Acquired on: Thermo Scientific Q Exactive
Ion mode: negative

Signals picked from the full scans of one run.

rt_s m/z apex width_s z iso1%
833 96.939 8.3e4 6 - -
834 182.989 4.8e4 35 - -
835 119.077 2.7e5 5 - -
836 135.045 1.0e5 6 - -
837 140.963 5.2e4 6 - -
838 119.077 3.6e5 5 - -
838 164.072 2.4e5 2 - -
838 118.051 2.0e5 2 - -
838 148.044 1.0e5 2 - -
838 122.025 8.2e4 10 - -
839 97.000 1.0e5 10 - -
839 105.955 5.8e4 16 - -
841 118.993 3.1e5 10 - -
841 96.939 1.0e5 10 - -
841 98.974 8.9e4 88 - -
841 140.963 6.0e4 4 - -
842 135.045 8.9e4 7 - -
842 294.906 5.3e4 133 - -
843 118.993 1.9e5 3 - -
843 106.041 1.5e5 4 - -
844 119.077 2.8e5 5 - -
844 97.000 9.4e4 5 - -
844 141.070 5.9e4 6 - -
848 294.993 7.3e4 93 - -
849 118.993 2.7e5 4 - -
849 96.939 9.7e4 4 - -
849 140.963 6.0e4 5 - -
850 135.045 9.0e4 2 - -
851 119.077 2.5e5 2 - -
851 156.998 1.5e5 19 - -
853 119.077 2.9e5 5 - -
853 105.955 5.9e4 5 - -
854 118.993 3.7e5 5 - -
854 118.051 3.1e5 2 1 10
854 148.044 1.1e5 3 - -
854 122.025 1.0e5 27 - -
854 104.035 9.3e4 4 - -
854 76.012 7.9e4 4 - -
855 135.045 9.9e4 5 - -
856 97.000 9.0e4 13 - -
859 96.960 2.4e5 5 - -
859 135.045 8.8e4 3 - -
860 119.077 3.9e5 8 1 5
860 131.091 3.3e5 2 - -
860 118.993 3.1e5 4 - -
860 164.072 2.6e5 2 - -
860 118.051 2.1e5 2 - -
860 148.044 1.1e5 3 - -
860 123.035 5.2e4 2 - -
862 135.045 1.0e5 10 - -
862 192.911 5.9e4 91 - -
864 96.960 2.6e5 18 - -
864 97.001 8.4e4 7 - -
864 141.071 4.8e4 7 - -
865 164.072 1.8e5 2 - -
865 119.077 3.2e5 7 - -
865 118.051 1.9e5 2 - -
865 76.012 7.1e4 2 - -
865 148.044 6.4e4 3 - -
865 140.964 5.4e4 7 - -
866 272.883 1.2e5 101 - -
868 118.993 2.7e5 10 1 5
869 195.906 1.5e5 114 - -
870 236.953 1.5e5 102 - -
870 76.970 7.9e4 95 - -
873 135.045 1.0e5 5 - -
873 141.071 6.0e4 9 - -
874 122.025 8.6e4 44 - -
876 156.998 1.5e5 17 - -
876 118.993 2.8e5 12 - -
876 135.045 9.3e4 7 - -
877 118.051 1.9e5 2 - -
877 92.011 1.0e5 4 - -
878 156.998 1.4e5 16 - -
878 96.977 8.1e4 141 - -
879 157.976 9.8e4 114 - -
880 96.939 8.1e4 19 - -
882 118.051 1.7e5 3 - -
882 148.044 8.1e4 3 - -
883 119.077 2.4e5 6 - -
883 97.001 6.8e4 6 - -
883 141.071 5.4e4 10 - -
886 119.077 3.3e5 6 - -
886 105.955 6.8e4 14 - -
888 276.895 7.4e4 136 - -
888 154.947 5.6e4 87 - -
888 135.045 9.7e4 8 - -
889 106.041 1.4e5 4 - -
890 118.993 2.9e5 10 - -
890 256.950 4.6e4 92 - -
891 181.947 2.5e5 133 - -
892 135.045 9.3e4 4 - -
893 118.993 3.7e5 8 1 4
893 164.072 2.0e5 3 - -
893 118.051 1.5e5 3 - -
893 92.011 1.0e5 3 - -
893 97.001 6.5e4 10 - -
893 141.071 5.5e4 10 - -
893 140.964 5.1e4 10 - -
893 123.036 4.8e4 2 - -
894 96.939 7.7e4 7 - -
894 148.044 5.1e4 3 - -
898 148.044 7.1e4 2 - -
899 119.077 3.3e5 6 1 5
899 97.000 7.3e4 9 - -
901 118.993 2.1e5 8 - -
901 200.023 8.1e4 99 - -
902 135.045 1.0e5 10 - -
902 105.955 7.1e4 15 - -
904 313.931 6.5e4 60 - -
904 200.955 6.3e4 91 - -
905 196.929 4.7e4 88 - -
906 119.077 2.7e5 4 - -
906 135.045 1.1e5 8 - -
906 97.000 7.1e4 3 - -
907 143.991 7.6e4 88 - -
907 96.939 6.2e4 7 - -
908 172.958 2.2e5 102 - -
908 237.950 4.9e4 68 - -
909 118.051 1.7e5 4 - -
909 148.044 8.2e4 4 - -
909 124.984 7.3e4 102 - -
909 140.963 6.2e4 11 - -
910 118.993 4.1e5 6 1 5
911 156.998 1.6e5 27 - -
913 181.009 8.5e4 73 - -
913 119.076 2.6e5 3 - -
913 97.000 7.6e4 7 - -
913 196.994 5.5e4 88 - -
914 118.993 2.7e5 4 - -
914 135.045 8.7e4 4 - -
916 135.045 8.4e4 2 - -
917 103.957 1.8e5 47 - -
918 105.955 9.2e4 10 - -
919 122.025 1.1e5 10 - -
919 76.012 7.8e4 3 - -
920 119.077 4.3e5 6 - -
920 164.072 2.3e5 2 - -
920 118.051 2.1e5 2 1 15
920 92.011 1.1e5 3 - -
920 148.044 8.3e4 2 - -
920 104.035 7.7e4 5 - -
920 141.071 7.4e4 21 - -
920 175.061 4.6e4 26 - -
920 316.887 4.6e4 54 - -
921 119.076 2.1e5 4 - -
921 156.998 1.4e5 10 - -
921 158.944 5.0e4 105 - -
922 220.083 1.9e5 2 - -
922 165.078 1.8e5 3 - -
922 181.062 1.3e5 2 - -
922 160.061 1.1e5 3 - -
922 135.045 1.0e5 5 - -
922 243.098 9.6e4 2 - -
922 346.260 8.0e4 4 - -
922 167.082 4.7e4 3 - -
922 105.955 1.0e5 10 - -
923 149.945 2.4e5 53 - -
923 278.000 1.4e5 44 - -
923 116.935 2.9e5 35 - -
923 140.964 7.5e4 17 - -
923 238.910 7.5e4 66 - -
924 260.892 4.9e4 94 - -
925 165.019 9.1e4 17 - -
925 140.963 6.6e4 33 - -
925 136.863 5.8e4 5 - -
925 247.990 5.2e4 22 - -
926 132.868 2.2e5 13 - -
926 134.865 1.3e5 14 - -
926 260.976 1.3e5 114 - -
926 298.931 1.2e5 128 - -
926 134.866 9.1e4 5 - -
926 202.029 6.2e4 20 - -
926 301.906 4.9e4 115 - -
926 238.981 4.7e4 23 - -
926 141.071 7.0e4 9 - -
926 133.051 6.3e4 27 - -
926 74.988 4.8e4 7 - -
928 223.020 8.0e4 68 - -
928 282.958 4.8e4 88 - -
928 254.959 4.8e4 16 - -
929 174.992 1.5e5 29 - -
930 147.030 2.9e5 15 - -
930 505.988 9.7e4 9 - -
930 314.946 6.5e4 16 - -
930 122.994 5.3e4 11 - -
930 119.021 5.1e4 5 - -
931 96.960 4.0e5 53 - -
931 434.864 7.3e4 30 - -
932 119.018 4.3e5 3 - -
932 111.009 3.8e5 9 - -
932 122.025 1.9e5 15 - -
932 171.077 1.5e5 9 - -
932 185.093 1.4e5 15 - -
932 135.045 1.4e5 20 - -
932 224.165 1.3e5 3 - -
932 158.082 1.2e5 9 - -
932 139.051 1.0e5 31 - -
932 163.080 9.9e4 2 - -
932 165.078 9.1e4 2 - -
